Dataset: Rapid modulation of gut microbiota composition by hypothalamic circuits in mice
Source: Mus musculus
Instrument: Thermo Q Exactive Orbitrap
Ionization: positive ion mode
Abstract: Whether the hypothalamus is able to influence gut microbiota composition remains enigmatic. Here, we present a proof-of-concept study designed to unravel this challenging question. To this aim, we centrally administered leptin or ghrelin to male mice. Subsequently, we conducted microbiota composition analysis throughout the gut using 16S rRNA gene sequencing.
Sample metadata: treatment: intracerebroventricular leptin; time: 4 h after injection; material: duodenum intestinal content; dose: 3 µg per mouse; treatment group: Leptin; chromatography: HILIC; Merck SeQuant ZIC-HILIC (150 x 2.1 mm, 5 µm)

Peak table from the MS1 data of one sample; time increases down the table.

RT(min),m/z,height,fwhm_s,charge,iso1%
1.92,411.212,6.1e5,13,-,-
1.92,114.055,5.6e5,10,-,-
1.92,224.076,5.4e5,13,-,-
1.92,360.212,5.4e5,13,1,17
1.92,434.249,5.1e5,16,-,-
1.92,154.061,4.9e5,13,-,-
1.92,176.037,4.4e5,13,-,-
1.92,361.198,4.3e5,20,-,-
1.92,340.223,4.1e5,16,-,-
1.92,413.239,3.8e5,13,-,-
1.92,364.186,3.5e5,13,-,-
1.92,401.239,3.0e5,13,-,-
1.92,453.307,3.0e5,13,-,-
1.92,433.211,2.9e5,10,-,-
1.92,459.281,2.9e5,13,-,-
1.92,372.212,2.8e5,23,-,-
1.92,208.046,2.7e5,16,-,-
1.92,290.142,2.5e5,20,-,-
1.92,444.222,2.5e5,13,-,-
1.92,389.185,2.3e5,16,-,-
1.92,501.291,2.1e5,16,-,-
1.92,214.107,2.1e5,13,-,-
1.92,185.092,2.1e5,10,-,-
1.92,86.096,1.9e5,76,-,-
1.92,362.137,1.9e5,10,-,-
1.92,471.281,1.7e5,13,-,-
1.92,218.121,1.6e5,16,-,-
1.92,161.092,1.6e5,13,-,-
1.92,405.180,1.5e5,13,-,-
1.92,476.306,1.5e5,26,-,-
1.92,457.265,1.5e5,20,-,-
1.92,247.128,1.2e5,20,-,-
1.92,334.176,1.1e5,13,-,-
1.92,419.195,1.0e5,26,-,-
1.92,142.123,9.5e4,23,-,-
1.92,485.297,8.1e4,13,-,-
1.92,245.186,7.8e4,30,-,-
1.92,231.170,7.0e4,63,-,-
1.97,156.102,1.5e6,13,-,-
1.97,176.074,9.6e5,13,-,-
1.97,528.339,2.9e5,13,-,-
1.97,259.165,2.5e5,16,-,-
1.97,328.186,1.4e5,26,-,-
1.97,486.290,1.2e5,33,-,-
1.97,177.164,9.9e4,16,-,-
1.97,166.123,9.0e4,20,-,-
1.97,173.128,7.9e4,20,-,-
1.97,143.118,3.2e4,53,-,-
2.03,417.234,9.7e5,13,-,-
2.03,344.218,9.4e5,16,-,-
2.03,429.270,7.2e5,23,1,23
2.03,123.085,3.7e5,16,-,-
2.03,157.105,3.2e5,10,-,-
2.03,669.416,3.0e5,16,1,37
2.03,188.074,2.9e5,13,-,-
2.03,555.349,1.7e5,20,-,-
2.03,526.269,1.4e5,30,-,-
2.03,502.287,1.0e5,20,-,-
2.03,471.263,9.6e4,16,-,-
2.03,133.076,5.3e4,30,-,-
2.03,477.271,5.0e4,20,-,-
2.08,249.090,1.8e6,10,1,10
2.08,444.245,1.6e6,10,1,22
2.08,298.096,1.2e6,10,-,-
2.08,332.163,9.4e5,13,1,13
2.08,425.239,9.2e5,13,1,19
2.08,844.686,7.3e5,16,1,55
2.08,190.107,5.8e5,13,-,-
2.08,334.143,4.9e5,16,-,-
2.08,141.004,4.3e5,16,-,-
2.08,472.222,3.6e5,23,-,-
2.08,185.128,3.3e5,13,-,-
2.08,399.223,3.2e5,13,-,-
2.08,510.328,2.5e5,20,-,-
2.08,118.050,2.5e5,10,-,-
2.08,342.202,2.4e5,16,-,-
2.08,480.332,2.2e5,20,-,-
2.08,172.097,2.0e5,16,-,-
2.08,213.123,1.9e5,20,-,-
2.08,816.656,1.8e5,13,-,-
2.08,842.670,9.3e4,13,-,-
2.08,168.102,8.7e4,16,-,-
2.08,466.316,7.1e4,13,-,-
2.08,86.024,3.7e4,23,-,-
2.08,300.289,3.7e4,27,-,-
2.08,111.092,3.3e4,20,-,-
2.14,408.293,1.2e6,13,-,-
2.14,183.113,9.3e5,13,-,-
2.14,164.074,8.2e5,13,-,-
2.14,461.271,6.4e5,10,-,-
2.14,884.543,5.5e5,17,1,57
2.14,441.271,3.4e5,10,-,-
2.14,818.670,1.9e5,13,1,54
2.14,595.381,1.8e5,13,-,-
2.14,790.640,1.8e5,13,1,56
2.14,387.223,1.5e5,16,-,-
2.14,832.685,7.6e4,17,-,-
2.14,333.185,4.0e4,20,-,-
2.14,609.396,3.4e4,13,-,-
2.19,291.101,1.1e6,13,-,-
2.19,278.211,7.9e5,13,-,-
2.19,597.306,4.4e5,23,1,28
2.19,526.359,2.8e5,13,-,-
2.19,526.324,2.7e5,13,-,-
2.19,139.112,2.6e5,17,-,-
2.19,474.238,2.3e5,13,-,-
2.19,364.186,2.1e5,13,-,-
2.19,762.608,1.9e5,13,-,-
2.19,447.260,1.7e5,23,-,-
2.19,291.166,1.6e5,13,-,-
2.19,613.337,5.4e4,13,-,-
2.25,734.577,1.1e6,13,1,44
2.30,361.197,8.3e5,17,-,-
2.30,320.127,2.8e5,10,-,-
2.30,332.181,2.6e5,30,-,-
2.30,141.102,2.1e5,56,-,-
2.30,329.153,1.7e5,30,-,-
2.36,413.276,1.7e6,13,1,21
2.36,175.148,1.5e6,10,-,-
2.36,357.213,1.0e6,26,1,18
2.36,435.191,6.0e5,13,-,-
2.36,836.543,5.9e5,17,1,58
2.36,217.118,5.8e5,13,-,-
2.36,340.230,5.3e5,13,-,-
2.36,496.312,5.1e5,17,-,-
2.36,445.265,4.0e5,13,1,22
2.36,335.181,3.1e5,10,-,-
2.36,277.085,2.0e5,13,-,-
2.36,443.232,1.7e5,17,-,-
2.36,126.091,6.5e4,27,-,-
2.36,455.249,5.1e4,13,-,-
2.36,500.252,3.8e4,13,-,-
2.41,427.255,1.1e6,17,1,21
2.41,358.197,3.6e5,13,-,-
2.41,370.059,2.6e5,13,-,-
2.41,387.085,2.5e5,17,-,-
2.41,468.282,2.0e5,13,-,-
2.41,353.032,2.0e5,13,-,-
2.41,392.191,1.6e5,13,-,-
2.41,360.212,1.6e5,13,-,-
2.41,463.222,1.2e5,10,-,-
2.41,264.144,1.2e5,13,-,-
2.41,348.158,1.1e5,10,-,-
2.41,394.197,9.8e4,17,-,-
2.41,234.079,8.9e4,17,-,-
2.41,812.543,8.5e4,13,-,-
2.41,448.254,8.4e4,23,-,-
2.41,556.332,3.7e4,17,-,-
2.47,359.192,1.2e6,13,1,13
2.47,83.058,4.7e5,89,-,-
2.47,388.153,4.5e5,17,-,-
2.47,486.292,4.1e5,13,-,-
2.47,376.219,3.2e5,13,-,-
2.47,405.168,2.6e5,13,-,-
2.47,180.088,2.4e5,10,-,-
2.47,258.145,1.9e5,17,-,-
2.47,287.160,1.4e5,17,-,-
2.47,450.270,1.4e5,17,1,26
2.47,429.234,1.1e5,27,-,-
2.47,383.229,1.1e5,20,-,-
2.47,81.042,1.1e5,92,-,-
2.47,182.081,8.4e4,23,-,-
2.47,794.569,6.6e4,13,-,-
2.47,480.278,6.1e4,17,-,-
2.47,222.149,3.9e4,50,-,-
2.47,166.098,3.7e4,30,-,-
2.47,181.072,3.4e4,37,-,-
2.47,564.357,3.4e4,13,-,-
2.47,209.138,3.3e4,23,-,-
2.53,100.076,1.3e6,76,-,-
2.53,123.085,1.1e6,13,-,-
2.53,256.129,1.1e6,13,-,-
2.53,161.092,3.1e5,13,-,-
2.53,185.092,3.0e5,16,-,-
2.53,540.338,2.4e5,16,1,21
2.53,434.238,2.1e5,13,-,-
2.53,770.569,2.1e5,20,1,45
2.53,403.080,2.1e5,13,-,-
2.53,327.166,1.6e5,10,-,-
2.53,626.387,1.5e5,13,-,-
2.53,276.144,1.1e5,10,-,-
2.53,385.208,1.1e5,13,-,-
2.53,529.295,1.0e5,13,-,-
2.53,223.169,9.1e4,17,-,-
2.53,246.097,8.6e4,23,-,-
2.53,670.414,8.2e4,16,-,-
2.53,482.329,7.5e4,13,-,-
2.53,530.298,6.7e4,17,-,-
2.53,387.201,6.5e4,39,-,-
2.53,159.124,5.7e4,49,-,-
2.53,267.172,5.0e4,43,-,-
2.53,372.310,4.5e4,40,-,-
2.53,138.049,4.3e4,40,-,-
2.53,208.119,4.3e4,23,-,-
2.53,114.070,4.1e4,33,-,-
2.53,144.081,4.1e4,40,-,-
2.53,97.076,3.9e4,43,-,-
2.53,391.161,3.8e4,17,-,-
2.58,484.313,9.2e5,13,1,27
2.58,272.160,7.6e5,13,-,-
2.58,286.176,4.5e5,16,-,-
2.58,147.076,2.7e5,13,-,-
2.58,788.543,2.7e5,16,1,48
2.58,146.027,2.4e5,46,-,-
2.58,431.250,2.2e5,20,-,-
2.58,284.160,1.8e5,16,-,-
2.58,524.344,1.5e5,13,-,-
2.58,326.207,6.2e4,13,-,-
2.58,599.376,5.2e4,20,-,-
2.64,189.087,1.2e6,10,-,-
2.64,344.218,9.6e5,13,-,-
2.64,512.308,7.7e5,13,-,-
2.64,176.074,6.7e5,13,-,-
2.64,118.068,6.1e5,20,-,-
2.64,769.481,5.7e5,13,1,47
2.64,332.164,5.2e5,13,-,-
2.64,442.266,5.0e5,13,1,15
2.64,202.107,5.0e5,16,-,-
2.64,64.016,5.0e5,16,-,-
2.64,276.101,4.6e5,16,-,-
2.64,105.042,4.3e5,16,-,-
2.64,321.111,4.2e5,13,-,-
2.64,420.245,3.8e5,10,-,-
2.64,411.260,3.4e5,16,-,-
2.64,375.169,3.0e5,13,-,-
2.64,318.166,2.5e5,13,-,-
2.64,114.055,2.5e5,16,-,-
2.64,378.202,1.8e5,10,-,-
2.64,303.155,1.8e5,13,-,-
2.64,790.558,1.7e5,16,1,42
2.64,344.181,1.7e5,13,-,-
2.64,226.144,1.7e5,20,-,-
2.64,207.057,1.6e5,10,-,-
2.64,512.344,1.2e5,20,-,-
2.64,443.286,1.0e5,13,-,-
2.64,160.097,7.8e4,16,-,-
2.64,743.540,7.2e4,13,-,-
2.64,417.180,6.6e4,13,-,-
2.64,459.244,5.6e4,13,-,-
2.64,472.277,5.6e4,16,-,-
2.64,131.118,4.3e4,26,-,-
2.69,498.288,5.8e5,30,1,31
2.69,395.181,2.8e5,13,-,-
2.69,704.346,2.1e5,13,-,-
2.69,401.239,1.9e5,39,-,-
2.69,263.084,1.9e5,16,-,-
2.69,205.064,1.8e5,13,-,-
2.69,513.297,1.4e5,16,-,-
2.69,320.127,1.3e5,13,-,-
2.69,139.050,1.3e5,20,-,-
2.69,389.185,1.1e5,26,-,-
2.69,488.271,1.0e5,19,-,-
2.69,628.404,9.8e4,13,-,-
2.69,744.552,9.6e4,16,-,-
2.69,173.085,7.9e4,13,-,-
2.69,474.255,7.4e4,19,-,-
2.69,142.086,6.9e4,42,-,-
2.75,416.213,1.8e6,16,1,24
2.75,483.342,1.6e6,13,1,27
2.75,466.316,8.5e5,13,1,27
2.75,433.241,7.2e5,23,-,-
2.75,72.081,6.1e5,16,-,-
2.75,718.537,4.9e5,16,1,45
2.75,746.569,4.6e5,19,1,42
2.75,152.054,4.1e5,13,-,-
2.75,346.196,2.9e5,26,1,17
2.75,438.269,2.8e5,13,-,-
2.75,83.081,2.6e5,59,-,-
2.75,367.153,2.2e5,13,-,-
2.75,282.082,1.8e5,23,-,-
2.75,83.053,7.8e4,56,-,-
2.75,116.107,5.8e4,101,-,-
2.75,520.332,5.5e4,63,-,-
2.75,210.112,5.3e4,16,-,-
2.80,184.060,1.8e6,19,1,10
2.80,130.050,1.0e6,16,-,-
2.80,316.186,9.3e5,19,-,-
2.80,294.206,7.9e5,13,-,-
2.80,300.191,6.1e5,16,1,15
2.80,83.063,6.0e5,49,-,-
2.80,447.259,5.4e5,13,-,-
2.80,403.200,1.8e5,23,-,-
2.80,498.325,1.7e5,13,-,-
2.80,388.207,1.6e5,23,-,-
2.80,245.095,1.5e5,13,-,-
2.80,171.076,1.2e5,26,-,-
2.80,166.050,9.9e4,23,-,-
2.80,441.270,9.6e4,13,-,-
2.85,228.086,9.0e5,13,-,-
2.85,482.295,8.7e5,16,1,36
2.85,162.112,7.1e5,13,-,-
2.85,201.123,6.7e5,13,-,-
2.85,510.328,3.9e5,26,1,26
2.85,378.168,3.3e5,13,-,-
2.85,627.368,2.9e5,19,1,53
2.85,255.170,2.4e5,13,-,-
2.85,518.282,2.3e5,13,-,-
2.85,86.989,2.2e5,13,-,-
2.85,862.561,1.9e5,10,-,-
2.85,199.108,1.4e5,23,-,-
2.85,175.107,1.4e5,16,-,-
2.85,461.260,1.3e5,13,-,-
2.85,178.053,1.3e5,13,-,-
2.85,229.118,1.0e5,23,-,-
2.85,203.139,9.3e4,16,-,-
2.85,380.192,8.9e4,16,-,-
2.85,294.227,7.8e4,49,-,-
2.85,462.233,6.8e4,13,-,-
2.85,443.249,6.0e4,62,-,-
2.85,124.087,5.6e4,98,-,-
2.85,137.071,5.2e4,59,-,-
2.85,80.037,4.6e4,72,-,-
2.91,325.212,1.7e6,13,1,15
2.91,644.273,1.3e6,13,1,38
2.91,290.116,1.2e6,13,-,-
2.91,116.053,1.2e6,13,-,-
2.91,114.037,1.1e6,13,-,-
2.91,163.055,1.1e6,13,-,-
2.91,661.354,7.5e5,13,1,33
2.91,122.027,6.5e5,16,-,-
2.91,203.085,6.5e5,13,-,-
2.91,431.231,5.4e5,13,-,-
2.91,327.100,4.9e5,26,1,23
2.91,165.062,4.4e5,13,-,-
2.91,326.134,4.3e5,13,-,-
2.91,67.042,4.2e5,269,-,-
2.91,428.250,4.2e5,19,-,-
2.91,347.138,4.0e5,13,-,-
2.91,470.297,2.5e5,32,1,25
2.91,203.103,2.4e5,13,-,-
2.91,70.028,2.2e5,13,-,-
2.91,167.064,2.2e5,13,-,-
2.91,73.011,1.9e5,13,-,-
2.91,132.077,1.3e5,19,-,-
2.91,430.229,1.3e5,16,-,-
2.91,373.207,1.2e5,29,-,-
2.91,372.212,1.0e5,13,-,-
2.91,144.047,8.8e4,13,-,-
2.91,122.060,8.4e4,26,-,-
2.91,151.087,7.7e4,26,-,-
2.91,131.081,6.9e4,29,-,-
2.91,164.107,6.5e4,39,-,-
2.91,150.128,5.4e4,49,-,-
2.91,110.054,4.8e4,85,-,-
2.91,112.087,3.8e4,45,-,-
2.96,100.076,1.1e6,16,-,-
2.96,343.197,6.7e5,23,1,23
2.96,371.192,5.2e5,16,-,-
2.96,83.058,4.8e5,65,-,-
2.96,60.045,4.4e5,23,-,-
2.96,675.334,4.0e5,19,1,50
2.96,406.170,3.4e5,13,-,-
2.96,83.040,2.6e5,23,-,-
2.96,360.212,2.0e5,23,-,-
2.96,317.189,1.8e5,19,-,-
2.96,362.173,1.7e5,13,-,-
2.96,417.233,1.6e5,26,-,-
2.96,128.071,9.2e4,85,-,-
2.96,488.252,9.1e4,16,-,-
2.96,157.097,8.4e4,95,-,-
2.96,413.238,7.9e4,13,-,-
2.96,502.498,7.8e4,128,-,-
2.96,152.058,7.1e4,52,-,-
2.96,369.213,6.9e4,13,-,-
2.96,167.118,6.7e4,92,-,-
2.96,110.020,6.4e4,72,-,-
2.96,136.112,6.0e4,128,-,-
2.96,148.097,5.7e4,138,-,-
2.96,75.100,5.6e4,92,-,-
2.96,107.060,5.3e4,52,-,-
2.96,85.061,5.0e4,32,-,-
3.01,130.159,1.3e6,20,-,-
3.01,233.113,6.8e5,13,-,-
3.01,138.066,6.7e5,13,-,-
3.01,210.149,4.8e5,16,-,-
3.01,334.175,4.4e5,10,1,27
3.01,157.074,3.6e5,19,-,-
3.01,120.065,3.4e5,23,-,-
3.01,215.102,3.2e5,13,-,-
3.01,387.223,2.2e5,16,-,-
3.01,429.270,1.4e5,16,-,-
3.01,108.081,1.3e5,19,-,-
3.01,460.220,1.0e5,16,-,-
3.01,83.066,9.1e4,49,-,-
3.01,552.338,8.5e4,13,-,-
3.01,184.108,6.3e4,49,-,-
3.01,83.068,5.1e4,59,-,-
3.01,71.060,4.3e4,53,-,-
3.07,496.272,3.1e5,19,1,25
3.07,444.245,3.1e5,13,-,-
3.07,458.260,3.0e5,13,-,-
3.07,147.076,1.7e5,16,-,-
3.07,375.129,1.2e5,23,-,-
3.12,286.176,9.1e5,16,-,-
3.12,137.046,9.0e5,72,1,6
3.12,360.362,8.6e5,13,-,-
3.12,514.283,4.1e5,23,1,28
3.12,465.216,2.7e5,13,-,-
3.12,260.124,1.2e5,16,-,-
3.12,402.222,1.2e5,16,-,-
